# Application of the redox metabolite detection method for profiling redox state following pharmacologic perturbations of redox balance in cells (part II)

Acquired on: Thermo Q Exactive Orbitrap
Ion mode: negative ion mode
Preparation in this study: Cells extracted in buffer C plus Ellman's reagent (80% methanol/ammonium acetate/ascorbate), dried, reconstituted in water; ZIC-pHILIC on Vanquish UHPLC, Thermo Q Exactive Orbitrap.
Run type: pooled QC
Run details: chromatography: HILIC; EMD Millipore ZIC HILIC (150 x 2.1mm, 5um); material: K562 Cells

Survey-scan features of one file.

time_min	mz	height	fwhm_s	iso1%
10.14	501.031	1.2e5	8	-
10.14	606.035	1.1e5	13	-
10.14	377.035	1.1e5	4	-
10.14	313.129	9.4e4	11	-
10.14	111.020	9.3e4	17	-
10.14	274.057	8.3e4	18	-
10.14	251.997	7.8e4	10	-
10.14	606.010	7.6e4	13	-
10.14	261.038	7.3e4	10	-
10.14	153.092	5.6e4	11	-
10.16	563.070	6.0e4	12	-
10.17	202.072	2.7e5	17	-
10.17	817.115	2.3e5	11	-
10.17	186.953	1.6e5	17	-
10.17	755.081	1.5e5	15	-
10.17	322.045	1.3e5	12	-
10.17	494.048	1.1e5	11	-
10.17	484.075	9.8e4	12	-
10.17	203.068	9.2e4	11	-
10.17	265.986	7.7e4	10	-
10.17	299.881	6.9e4	25	-
10.17	151.521	5.9e4	9	-
10.17	228.205	5.6e4	17	-
10.21	345.024	1.0e6	10	13
10.21	377.014	5.6e5	9	7
10.21	380.027	3.8e5	9	18
10.21	839.100	2.2e5	13	-
10.21	232.946	1.3e5	14	-
10.21	123.902	1.0e5	45	-
10.21	443.035	1.0e5	11	-
10.21	163.062	9.6e4	161	-
10.21	290.088	9.5e4	8	-
10.21	789.146	8.3e4	17	-
10.21	177.004	8.0e4	15	-
10.21	133.014	7.6e4	17	-
10.21	127.077	7.0e4	41	-
10.21	335.018	6.7e4	9	-
10.21	82.030	6.0e4	17	-
10.21	152.036	5.7e4	33	-
10.23	447.942	9.9e4	9	-
